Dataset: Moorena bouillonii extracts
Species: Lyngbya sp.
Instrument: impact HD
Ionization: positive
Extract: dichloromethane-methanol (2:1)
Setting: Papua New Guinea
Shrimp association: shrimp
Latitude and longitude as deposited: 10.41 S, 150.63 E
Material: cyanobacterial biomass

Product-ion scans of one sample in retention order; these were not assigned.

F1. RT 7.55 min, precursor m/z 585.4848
197.0593 16
273.1698 14
283.2515 13
291.1815 31
292.1866 14
418.2423 29
474.3051 42
475.3158 24
530.3737 14
558.0188 33
567.4652 12
582.4169 13
583.2675 19
583.3972 13
583.4696 385
585.4844 999

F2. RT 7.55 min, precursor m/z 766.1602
223.0470 101
224.0507 61
225.0424 78
226.0338 35
227.0269 29
281.0364 40
282.0423 33
283.0387 19
284.9983 52
285.9986 33
286.9971 47
297.0700 23
299.0510 93
300.0522 58
301.0482 85
302.0507 39
355.0599 106
356.0629 104
357.0603 166
358.0599 88
359.0199 16
359.0588 31
360.0223 23
361.0203 27
362.0161 26
371.0938 31
372.0958 35
373.0896 61
374.0895 50
375.0775 16
429.0914 18
430.0858 19
431.0785 34
432.0792 36
763.6050 16
766.1591 999

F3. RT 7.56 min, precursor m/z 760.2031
73.0135 36
149.0230 30
207.0164 36
223.0482 510
224.0490 137
225.0272 182
226.0272 48
266.9861 58
281.0389 172
282.0409 35
283.0381 32
284.9987 245
285.9994 44
297.0711 116
298.0705 37
299.0511 675
300.0524 194
301.0490 107
341.0089 46
355.0621 999
356.0622 353
357.0601 206
358.0625 48
359.0208 179
360.0223 58
361.0200 42
371.0932 336
372.0935 96
373.0862 83
429.0835 176
430.0848 64
431.0830 66
445.1145 32

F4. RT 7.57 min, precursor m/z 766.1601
209.0093 19
223.0475 124
224.0485 29
225.0449 55
226.0388 24
227.0316 32
268.9854 22
281.0407 19
282.0394 15
283.0385 42
284.9971 37
285.9958 32
286.9952 22
299.0524 80
300.0534 76
301.0503 92
302.0519 43
303.0454 16
355.0619 110
356.0627 111
357.0605 144
358.0605 110
359.0260 27
359.0602 42
360.0209 30
361.0196 20
362.0180 16
371.0980 35
372.0942 25
373.0944 45
374.0902 27
430.0841 33
431.0812 27
432.0808 23
763.4242 17
766.1595 999

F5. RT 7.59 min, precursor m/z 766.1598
73.0138 33
197.0589 15
223.0485 81
224.0491 53
225.0432 70
226.0253 23
227.0247 26
281.0396 23
283.0361 33
284.9978 48
285.9995 34
286.9949 29
287.9940 17
297.0722 25
298.0781 20
299.0520 120
300.0511 101
301.0488 119
302.0438 32
355.0596 106
356.0621 115
357.0610 157
358.0580 131
359.0245 16
359.0552 29
360.0195 17
361.0186 32
371.0890 20
372.0918 40
373.0960 45
374.0910 41
431.0821 49
432.0808 21
449.0991 16
764.6385 16
766.1582 999

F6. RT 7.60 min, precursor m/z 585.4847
209.0591 34
291.1819 99
293.1958 41
583.2693 34
583.4690 999
585.4819 989

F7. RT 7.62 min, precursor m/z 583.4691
123.0160 36
163.0537 34
181.0680 67
205.1008 27
223.0762 35
237.0989 30
273.1693 54
291.1817 247
292.1886 31
293.1207 31
311.2867 32
319.1755 44
475.9873 28
558.0129 60
581.2881 94
581.3679 30
581.4660 53
583.4716 999

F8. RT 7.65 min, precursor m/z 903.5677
503.2448 94
504.2511 35
521.2548 58
537.2470 213
538.2579 357
539.2621 96
565.2444 401
566.2505 163
569.3817 50
581.2698 72
582.2691 33
606.2393 31
607.2579 201
608.2585 130
624.2531 103
625.2684 999
626.2698 411
627.2740 99
631.2417 46
800.5522 40
885.5544 197
886.5560 153
887.5602 62
903.5657 832

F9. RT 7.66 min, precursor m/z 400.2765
183.0398 64
267.1139 50
398.2545 45
400.2757 999

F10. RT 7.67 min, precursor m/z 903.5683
503.2400 99
504.2411 45
520.2319 44
521.2551 91
537.2478 146
538.2565 343
539.2607 95
547.2313 44
565.2468 282
566.2502 148
567.2399 49
581.2688 54
582.2778 51
606.2504 66
607.2515 176
608.2568 87
623.2830 38
624.2633 141
625.2659 999
626.2694 408
627.2614 87
631.2566 93
799.5468 66
816.5638 36
885.5543 225
886.5580 159
887.5483 65
900.5923 37
903.5662 914

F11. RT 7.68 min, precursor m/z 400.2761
137.0343 41
183.0417 39
209.0616 57
398.2788 66
400.2776 999

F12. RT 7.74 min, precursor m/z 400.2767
183.0422 49
187.0194 37
398.2775 49
400.2765 999

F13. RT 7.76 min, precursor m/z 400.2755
123.0190 68
179.0473 51
209.0637 48
255.1068 57
311.2124 49
400.2773 999

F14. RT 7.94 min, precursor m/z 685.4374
685.3079 5
685.4378 999
685.5676 8

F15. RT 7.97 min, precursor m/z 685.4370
685.4372 999
685.5806 5

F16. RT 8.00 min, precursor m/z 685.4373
685.4370 999

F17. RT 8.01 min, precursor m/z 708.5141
195.0803 31
295.1410 32
439.2015 175
440.2036 40
495.2628 736
496.2686 183
497.2663 56
551.3273 999
552.3349 313
553.3347 108
607.3890 917
608.3932 398
609.3979 76
663.4523 696
664.4601 304
665.4566 92
705.3847 56
708.5046 39

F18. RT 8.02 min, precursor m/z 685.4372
685.4372 999

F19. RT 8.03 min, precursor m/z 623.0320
269.9241 40
289.9348 39
331.9451 91
333.9441 39
351.9526 83
373.9581 53
393.9631 140
413.9704 109
415.9650 94
455.9802 147
457.9767 66
475.9923 155
477.9858 299
540.0038 825
541.0065 100
558.0144 279
559.0206 36
623.0310 999

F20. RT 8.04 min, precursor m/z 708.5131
439.2010 146
440.2048 31
495.2630 999
496.2657 296
551.3270 921
552.3305 403
553.3355 99
607.3911 779
608.3941 384
609.3950 102
663.4552 690
664.4570 306
665.4689 79
708.5085 35

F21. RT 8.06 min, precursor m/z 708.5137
439.1996 178
440.2045 36
495.2640 819
496.2657 319
497.2758 52
551.3276 980
552.3307 343
553.3369 97
607.3914 999
608.3953 441
609.3965 96
663.4540 749
664.4564 362
665.4608 84
687.4680 46

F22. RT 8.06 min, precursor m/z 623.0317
289.9307 45
290.9196 38
329.9503 40
331.9436 104
351.9534 52
393.9663 200
395.9615 47
413.9710 174
415.9669 108
455.9840 202
457.9789 57
475.9903 167
476.9975 37
477.9855 319
478.9819 41
540.0028 826
541.0079 113
558.0135 348
559.0177 42
623.0318 999

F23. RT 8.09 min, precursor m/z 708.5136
439.1988 186
440.1988 69
495.2634 898
496.2649 278
497.2750 92
551.3278 999
552.3292 382
553.3312 39
607.3895 939
608.3940 451
609.3979 97
663.4544 666
664.4564 255
665.4601 59

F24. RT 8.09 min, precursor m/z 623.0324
125.9684 47
289.9326 48
331.9441 121
351.9553 80
353.9500 58
373.9580 42
393.9627 182
413.9719 81
415.9647 98
455.9842 134
475.9884 146
477.9853 318
540.0043 850
541.0066 107
558.0150 267
623.0319 999

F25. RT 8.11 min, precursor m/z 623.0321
269.9253 40
287.9323 42
331.9443 84
351.9536 62
353.9480 38
373.9595 43
393.9669 166
413.9716 150
415.9677 117
455.9844 185
457.9787 40
475.9922 149
477.9867 262
540.0032 717
541.0063 105
558.0138 262
623.0328 999

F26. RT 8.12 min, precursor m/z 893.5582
538.2331 32
539.2401 999
540.2436 407
541.2494 55
610.2729 34
611.2747 54
614.2474 33
615.2573 213
616.2588 98
889.5798 31
893.5583 264

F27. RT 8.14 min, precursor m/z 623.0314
269.9255 39
331.9445 86
333.9380 35
393.9658 141
395.9621 35
411.9762 36
413.9721 97
415.9655 74
455.9849 141
457.9784 56
475.9905 139
477.9850 294
540.0045 752
541.0080 96
558.0142 218
623.0321 999

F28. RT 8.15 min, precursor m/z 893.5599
539.2410 999
540.2433 339
541.2449 72
610.2733 33
614.2507 34
615.2561 201
616.2621 67
893.5581 253

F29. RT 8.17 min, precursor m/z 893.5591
539.2402 999
540.2435 396
541.2508 62
610.2734 35
611.2789 35
614.2493 35
615.2596 233
616.2641 71
893.5568 192

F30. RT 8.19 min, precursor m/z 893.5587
539.2399 999
540.2450 418
541.2417 83
611.2741 37
614.2461 41
615.2575 208
616.2620 97
893.5597 230
